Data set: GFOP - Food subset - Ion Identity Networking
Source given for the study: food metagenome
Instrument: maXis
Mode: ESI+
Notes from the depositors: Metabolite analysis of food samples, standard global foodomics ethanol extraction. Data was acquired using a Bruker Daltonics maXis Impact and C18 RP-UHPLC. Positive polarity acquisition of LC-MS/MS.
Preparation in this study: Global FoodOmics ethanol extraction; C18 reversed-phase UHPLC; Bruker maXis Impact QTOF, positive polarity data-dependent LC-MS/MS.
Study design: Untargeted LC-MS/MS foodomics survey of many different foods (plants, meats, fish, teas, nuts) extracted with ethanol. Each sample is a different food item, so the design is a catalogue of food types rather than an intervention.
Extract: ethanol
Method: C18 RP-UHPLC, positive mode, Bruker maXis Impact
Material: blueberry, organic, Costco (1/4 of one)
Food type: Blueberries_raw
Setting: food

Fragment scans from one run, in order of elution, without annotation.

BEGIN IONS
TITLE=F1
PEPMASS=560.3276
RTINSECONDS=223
543.3036 42
499.2719 27
155.0715 37
133.0845 100
131.0698 27
111.0439 52
99.0456 43
89.0603 44
END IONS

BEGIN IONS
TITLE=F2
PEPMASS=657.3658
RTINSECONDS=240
657.3674 100
622.0216 2
END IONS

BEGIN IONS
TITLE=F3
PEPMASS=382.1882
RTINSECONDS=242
382.1902 100
331.1706 24
133.9695 27
END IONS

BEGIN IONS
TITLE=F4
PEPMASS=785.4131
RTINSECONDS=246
785.4169 100
622.0232 3
END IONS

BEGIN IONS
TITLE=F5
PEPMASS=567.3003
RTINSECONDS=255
567.2989 100
565.2900 8
564.7910 17
564.2814 21
349.1878 3
305.1494 4
133.0839 5
89.0629 5
END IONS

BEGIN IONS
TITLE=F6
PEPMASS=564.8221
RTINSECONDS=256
542.7790 55
393.2124 50
349.1800 52
305.1567 66
287.1582 46
261.1299 54
199.0977 48
133.0851 100
END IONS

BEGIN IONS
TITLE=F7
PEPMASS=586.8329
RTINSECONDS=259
558.0130 88
437.2328 52
393.2051 37
261.1283 24
133.0854 100
89.0608 88
END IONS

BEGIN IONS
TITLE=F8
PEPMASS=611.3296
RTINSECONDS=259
611.3250 100
609.8248 2
609.3197 15
608.8154 18
608.3171 29
481.2580 4
437.2273 2
393.2050 3
349.1840 4
305.1579 4
177.1119 3
175.1026 2
173.0799 2
133.0854 6
89.0608 5
END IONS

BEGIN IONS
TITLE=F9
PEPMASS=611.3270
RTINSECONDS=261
611.3235 100
609.8264 3
609.3201 12
609.2521 2
608.8164 17
608.3145 24
481.2558 3
437.2386 5
393.2071 2
177.1123 2
133.0822 7
111.0452 2
89.0596 5
END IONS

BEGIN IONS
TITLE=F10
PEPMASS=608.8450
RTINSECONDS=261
481.2596 53
437.2351 52
393.2010 32
349.1855 60
305.1572 40
217.1023 37
177.1126 47
173.0810 34
133.0861 100
END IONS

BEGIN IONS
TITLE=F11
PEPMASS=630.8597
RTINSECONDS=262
481.2686 34
437.2310 52
393.2082 23
349.1818 33
305.1552 44
261.1371 30
239.1484 24
217.1016 33
177.1107 58
144.0772 37
133.0844 100
111.0452 30
95.0488 22
89.0610 98
END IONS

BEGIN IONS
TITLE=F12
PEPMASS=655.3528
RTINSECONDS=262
655.3500 100
653.3403 10
652.8489 13
652.3444 15
481.2725 5
133.0865 10
87.0434 5
END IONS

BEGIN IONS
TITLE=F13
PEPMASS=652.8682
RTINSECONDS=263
649.8139 48
622.0302 84
481.2674 56
437.2336 77
331.1727 49
177.1125 84
133.0862 96
89.0603 100
END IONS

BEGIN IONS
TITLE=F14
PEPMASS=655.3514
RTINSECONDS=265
655.3509 100
653.8381 2
653.3499 11
652.8447 12
652.3423 30
622.0306 4
525.2874 3
482.2657 2
481.2648 2
437.2408 4
393.2140 4
349.1710 2
199.0971 2
133.0873 8
131.0714 2
89.0621 4
87.0453 3
END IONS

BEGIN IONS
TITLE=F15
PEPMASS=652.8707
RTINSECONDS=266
622.0323 19
525.2874 22
481.2605 19
437.2357 61
393.2073 17
349.1842 29
305.1576 17
287.1449 15
261.1334 26
243.1213 19
201.1096 15
195.1214 15
177.1123 32
155.0696 15
133.0855 100
89.0607 69
87.0440 24
END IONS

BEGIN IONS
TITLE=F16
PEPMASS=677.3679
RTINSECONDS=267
677.3629 100
675.8578 2
675.3564 9
674.8577 18
674.3587 29
622.0248 2
525.2825 2
482.2675 2
481.2576 3
437.2386 5
393.2089 5
349.1815 3
305.1516 2
261.1276 2
217.1036 2
177.1064 2
133.0847 7
89.0608 8
END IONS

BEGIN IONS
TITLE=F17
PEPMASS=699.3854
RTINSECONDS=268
697.8698 11
697.3693 36
696.8690 63
696.3669 100
644.0074 11
622.0325 12
525.2929 9
481.2613 14
437.2329 11
393.2073 13
349.1837 7
305.1583 6
287.1494 7
177.1121 26
133.0857 26
95.0505 6
89.0609 20
END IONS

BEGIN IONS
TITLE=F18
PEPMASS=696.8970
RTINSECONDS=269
693.3309 15
622.0280 22
569.3161 17
525.2743 24
481.2654 19
437.2340 22
349.1823 16
331.1721 13
287.1469 20
261.1291 13
243.1234 16
221.1378 30
219.1235 13
199.0954 16
177.1110 28
133.0854 100
131.0705 18
89.0615 49
END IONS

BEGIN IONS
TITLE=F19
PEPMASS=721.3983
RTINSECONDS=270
721.3887 100
719.8851 6
719.3859 9
718.8802 16
718.3832 26
701.9638 3
622.0340 3
613.3362 2
525.2930 3
481.2652 4
437.2406 3
393.2082 3
305.1567 6
261.1269 3
177.1117 4
134.0912 2
133.0849 10
89.0603 6
END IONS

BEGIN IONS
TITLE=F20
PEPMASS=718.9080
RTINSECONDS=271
622.0323 29
525.2864 27
481.2578 29
437.2330 42
393.2146 15
349.1826 24
305.1586 15
261.1350 20
177.1114 53
134.0914 14
133.0854 100
89.0606 39
87.0470 15
END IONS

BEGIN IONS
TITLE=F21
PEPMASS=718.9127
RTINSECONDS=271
622.0473 28
525.2899 24
481.2704 37
437.2328 40
419.2272 25
349.1833 28
287.1443 20
243.1212 24
177.1125 60
133.0840 100
113.0620 19
111.0472 30
89.0611 56
87.0452 32
END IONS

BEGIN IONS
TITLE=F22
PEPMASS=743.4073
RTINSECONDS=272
743.4044 100
741.8925 3
741.4033 9
740.8994 26
740.3955 31
622.0342 4
569.3273 3
481.2575 5
393.2108 5
305.1502 4
287.1396 3
261.1317 4
133.0856 10
89.0614 6
END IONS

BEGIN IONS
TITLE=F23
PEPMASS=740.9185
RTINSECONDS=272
622.0280 34
525.2979 27
481.2589 47
437.2397 23
349.1845 32
177.1110 40
144.0727 21
133.0861 100
89.0618 24
END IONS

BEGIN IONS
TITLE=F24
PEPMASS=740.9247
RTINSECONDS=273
595.3299 20
526.3011 20
463.2594 21
437.2399 24
349.1825 20
331.1723 23
327.2000 19
287.1503 25
283.1798 22
177.1096 36
133.0879 100
89.0614 34
END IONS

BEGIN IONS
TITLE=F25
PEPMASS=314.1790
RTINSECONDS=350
210.9149 3
149.0600 14
144.0480 14
128.0303 4
127.0420 4
126.0363 100
99.0288 7
98.0068 6
84.9612 3
END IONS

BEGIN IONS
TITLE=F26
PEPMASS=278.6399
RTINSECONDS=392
240.1031 11
234.9853 11
228.9822 11
216.9801 19
210.9691 17
198.9694 32
190.9630 10
184.0729 100
181.0251 8
180.9592 22
154.9437 9
149.0126 16
136.9323 13
131.0006 17
125.0016 21
112.9902 22
104.1069 49
86.0988 13
END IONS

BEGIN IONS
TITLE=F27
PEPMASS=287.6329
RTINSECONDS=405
274.0149 32
270.9656 11
256.0016 100
252.9546 11
240.0991 33
237.9922 32
232.9475 16
214.9405 60
206.9317 10
196.9284 26
188.9248 24
184.0724 29
181.0253 20
125.0000 45
104.1088 11
95.0869 9
86.0968 18
81.0716 10
END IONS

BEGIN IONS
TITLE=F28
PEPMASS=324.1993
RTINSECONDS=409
324.1998 21
127.0414 14
126.0370 100
END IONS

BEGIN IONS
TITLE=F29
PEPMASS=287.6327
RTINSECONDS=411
274.0145 30
270.9663 18
257.0052 8
256.0026 100
252.9545 19
240.0990 17
240.0071 7
237.9926 25
232.9506 12
214.9394 60
196.9294 25
188.9253 18
184.0734 31
170.9146 8
124.9994 19
104.1075 12
86.0983 11
81.0711 8
END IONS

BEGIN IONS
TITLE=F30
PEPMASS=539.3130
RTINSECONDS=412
510.2804 4
503.3326 2
502.3304 11
499.2127 3
484.2525 16
483.2479 100
474.1994 3
473.1947 8
439.2238 4
338.2798 4
337.2745 14
337.2045 5
240.1002 3
184.0740 11
146.9820 18
104.1076 40
104.0824 2
86.0977 4
END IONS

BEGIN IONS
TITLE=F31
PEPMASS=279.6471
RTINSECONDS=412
228.9781 28
216.9770 40
210.9677 15
198.9685 36
190.9621 12
184.0733 100
180.9577 21
172.9518 18
154.9404 31
149.0124 25
139.0319 16
136.9312 35
133.0655 16
131.0019 27
124.9988 29
112.9913 18
104.1078 62
86.0981 14
END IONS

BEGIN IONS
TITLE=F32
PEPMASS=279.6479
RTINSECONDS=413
228.9763 17
216.9790 42
198.9693 29
190.9614 21
184.0752 100
180.9558 19
172.9541 32
162.9463 32
154.9418 16
149.0130 27
146.9991 13
139.0355 13
136.9296 15
133.0630 58
131.0000 25
124.9996 45
112.9932 29
104.1053 37
END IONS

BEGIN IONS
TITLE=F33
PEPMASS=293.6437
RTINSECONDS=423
274.0120 26
270.9662 21
256.0027 100
254.0075 6
252.9569 14
240.9536 10
237.9925 23
232.9503 10
214.9395 46
212.9456 6
206.9312 6
196.9309 18
188.9238 16
184.0732 14
170.9133 5
164.9848 4
146.9732 5
104.1083 13
END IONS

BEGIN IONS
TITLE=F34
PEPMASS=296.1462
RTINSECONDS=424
274.0135 33
270.9665 16
257.0079 8
256.0028 100
254.0045 5
252.9551 18
240.9581 6
237.9928 23
232.9505 12
226.9402 5
214.9401 58
206.9265 5
196.9291 21
188.9246 14
184.0727 14
170.9126 8
146.9739 7
104.1089 10
END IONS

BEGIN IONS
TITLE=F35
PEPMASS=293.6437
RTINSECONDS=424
274.0139 34
270.9664 13
257.0083 8
256.0026 100
252.9525 16
240.9547 8
237.9964 22
235.9975 7
232.9501 18
229.9871 7
226.9453 7
214.9397 60
206.9251 8
196.9279 26
188.9240 21
184.0736 13
164.9834 7
104.1069 11
END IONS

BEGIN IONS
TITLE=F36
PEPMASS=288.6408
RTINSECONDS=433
274.0139 32
270.9663 20
257.0061 9
256.0041 100
252.9554 26
240.9549 8
240.0983 14
240.0077 7
237.9930 26
232.9513 11
214.9404 53
196.9295 21
188.9257 23
184.0744 21
181.0254 8
170.9128 8
124.9992 20
104.1084 12
END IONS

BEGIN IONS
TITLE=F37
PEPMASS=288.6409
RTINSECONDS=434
274.0133 17
270.9645 19
256.0031 100
252.9544 15
240.9566 8
240.0991 9
237.9928 17
232.9501 12
214.9406 57
206.9314 15
196.9286 28
188.9248 16
184.0739 26
181.0256 9
164.9855 34
146.9721 8
124.9997 15
104.1105 10
END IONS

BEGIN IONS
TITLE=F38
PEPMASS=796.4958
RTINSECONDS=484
794.5011 22
793.9723 17
793.4767 37
762.3776 10
747.9521 19
731.9323 19
730.9454 13
729.9341 44
711.9279 18
602.0209 13
540.0062 10
525.2842 10
291.2296 12
284.2715 33
283.2632 100
177.1149 10
133.0868 15
END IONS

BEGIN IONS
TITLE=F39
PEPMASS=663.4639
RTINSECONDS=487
663.4662 100
661.8890 2
661.3979 3
622.0295 4
284.2699 2
283.2650 8
247.2061 3
184.0755 3
177.1138 2
133.0854 2
END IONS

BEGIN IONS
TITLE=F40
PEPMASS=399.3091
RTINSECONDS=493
399.3077 100
393.9681 3
373.9636 4
331.9538 4
316.9788 4
311.9461 2
309.9536 2
295.9851 2
290.9235 2
231.0802 2
151.9809 9
133.9699 17
131.9749 3
125.9926 2
115.9590 12
113.9653 2
END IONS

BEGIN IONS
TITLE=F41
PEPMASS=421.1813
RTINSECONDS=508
313.2757 8
202.9590 6
200.9617 20
184.9480 32
183.9492 6
182.9512 100
180.9568 7
170.9564 4
164.9847 28
164.9452 3
154.9399 4
152.9420 5
146.9758 9
134.9274 6
109.0939 3
108.9139 4
END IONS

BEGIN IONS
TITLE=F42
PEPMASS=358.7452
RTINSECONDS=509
348.1904 17
347.1887 52
330.1780 7
329.1757 27
327.1601 23
313.2745 11
311.1651 8
309.1499 6
239.0211 10
221.0100 12
203.0021 6
190.9997 8
164.9852 100
162.9879 7
146.9735 28
134.9729 6
116.9632 10
95.0851 6
END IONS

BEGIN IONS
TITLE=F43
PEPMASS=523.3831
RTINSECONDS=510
459.2431 6
405.2170 9
404.2184 21
403.2145 100
401.2216 7
385.2044 14
365.1994 17
348.1889 8
347.1886 44
329.1782 25
314.2771 12
313.2741 48
311.1682 7
239.2368 15
239.0214 8
221.0100 10
164.9843 18
146.9739 8
END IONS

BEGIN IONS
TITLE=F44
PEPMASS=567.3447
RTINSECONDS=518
567.3440 100
327.3403 3
311.3153 4
310.3116 11
284.2657 5
283.2641 18
282.2816 10
END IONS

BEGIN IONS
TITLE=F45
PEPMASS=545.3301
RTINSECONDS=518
545.3314 100
284.2749 3
283.2632 23
END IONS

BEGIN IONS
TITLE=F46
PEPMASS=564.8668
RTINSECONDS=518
310.3089 100
309.3264 24
283.2652 70
282.2787 58
END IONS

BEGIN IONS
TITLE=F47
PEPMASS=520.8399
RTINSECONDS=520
283.2626 100
END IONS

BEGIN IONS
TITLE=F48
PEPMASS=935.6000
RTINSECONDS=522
935.5914 100
283.2620 3
END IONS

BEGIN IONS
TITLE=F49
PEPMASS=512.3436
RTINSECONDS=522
326.2024 3
325.2072 12
324.1975 26
298.1677 3
297.1721 12
296.1704 55
283.2657 7
199.1704 4
194.9391 3
181.1539 3
163.1479 7
153.1268 5
144.0518 3
135.1205 3
128.0288 4
127.0390 8
126.0375 100
107.0859 3
END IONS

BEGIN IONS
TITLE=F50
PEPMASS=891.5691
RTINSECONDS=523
891.5673 100
END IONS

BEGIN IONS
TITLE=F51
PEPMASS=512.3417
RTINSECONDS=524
326.1991 3
325.2033 8
324.1997 42
298.1675 2
297.1717 8
296.1678 42
181.1586 2
163.1485 3
153.1267 4
135.1175 2
128.0333 4
127.0403 9
126.0374 100
END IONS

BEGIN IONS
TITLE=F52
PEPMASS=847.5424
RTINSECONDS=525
847.5397 100
844.5179 3
284.2678 3
END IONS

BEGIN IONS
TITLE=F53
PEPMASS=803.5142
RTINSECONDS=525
803.5142 100
184.0717 3
END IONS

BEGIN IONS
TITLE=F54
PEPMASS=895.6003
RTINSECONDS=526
895.5981 100
892.5842 2
284.2646 3
283.2610 3
133.0915 2
END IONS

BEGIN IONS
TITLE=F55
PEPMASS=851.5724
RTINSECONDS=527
851.5701 100
284.2661 1
283.2617 1
133.0846 1
END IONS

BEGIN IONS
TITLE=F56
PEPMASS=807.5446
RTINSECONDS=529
807.5481 100
284.2674 3
283.2641 3
184.0752 1
END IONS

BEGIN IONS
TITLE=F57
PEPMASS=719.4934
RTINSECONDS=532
719.4929 100
716.4650 3
END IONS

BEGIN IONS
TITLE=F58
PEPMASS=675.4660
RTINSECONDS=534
675.4685 100
184.0709 4
END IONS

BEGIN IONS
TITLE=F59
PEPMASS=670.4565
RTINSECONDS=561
670.4573 100
117.0910 4
END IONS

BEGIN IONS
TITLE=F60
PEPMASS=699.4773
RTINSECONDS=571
699.4798 100
311.2943 9
END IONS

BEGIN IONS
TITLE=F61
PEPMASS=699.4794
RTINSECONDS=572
699.4779 100
157.1057 3
END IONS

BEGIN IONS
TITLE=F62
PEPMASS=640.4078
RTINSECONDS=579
640.4098 100
617.3995 8
END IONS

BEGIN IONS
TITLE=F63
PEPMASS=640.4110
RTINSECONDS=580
640.4098 100
617.9093 8
617.4153 5
171.0122 6
END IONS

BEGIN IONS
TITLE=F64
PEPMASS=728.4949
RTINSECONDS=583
728.4991 100
175.1313 2
END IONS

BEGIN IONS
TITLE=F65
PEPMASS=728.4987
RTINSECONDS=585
728.4990 100
389.2493 2
175.1341 2
117.0926 2
END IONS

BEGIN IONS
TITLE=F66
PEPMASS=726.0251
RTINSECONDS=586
505.3237 92
273.1865 100
184.0740 72
175.1333 83
157.1011 79
117.0893 84
END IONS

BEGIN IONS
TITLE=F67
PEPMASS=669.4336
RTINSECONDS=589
669.4299 100
667.4006 9
646.9306 6
646.4298 5
87.0447 3
END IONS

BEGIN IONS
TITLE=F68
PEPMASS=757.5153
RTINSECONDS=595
757.5201 100
755.4546 9
447.2906 4
184.0755 6
END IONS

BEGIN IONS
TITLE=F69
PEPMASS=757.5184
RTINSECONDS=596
757.5178 100
755.4500 3
505.3422 1
389.2519 1
186.1240 1
184.0743 3
117.0902 1
END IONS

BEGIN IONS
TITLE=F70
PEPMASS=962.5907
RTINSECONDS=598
962.5903 100
799.5106 1
684.3724 1
683.3641 6
682.3470 2
681.3500 6
337.2699 2
END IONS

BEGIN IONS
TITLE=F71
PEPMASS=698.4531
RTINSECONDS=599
698.4523 100
676.4500 5
675.9473 6
675.4467 8
87.0455 2
END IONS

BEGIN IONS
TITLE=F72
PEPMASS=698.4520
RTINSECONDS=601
698.4506 100
675.4544 5
263.2549 3
262.2501 7
END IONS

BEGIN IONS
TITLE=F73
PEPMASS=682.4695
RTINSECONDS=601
682.4723 12
679.4547 6
494.3366 9
326.2053 5
325.1992 9
324.1989 44
298.1677 9
297.1733 14
296.1686 95
181.1549 7
171.1375 6
153.1266 12
127.0380 16
126.0375 100
END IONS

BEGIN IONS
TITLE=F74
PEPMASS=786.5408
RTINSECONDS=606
786.5394 100
679.4621 2
563.3888 2
505.3345 2
389.2540 2
184.0742 8
175.1309 2
END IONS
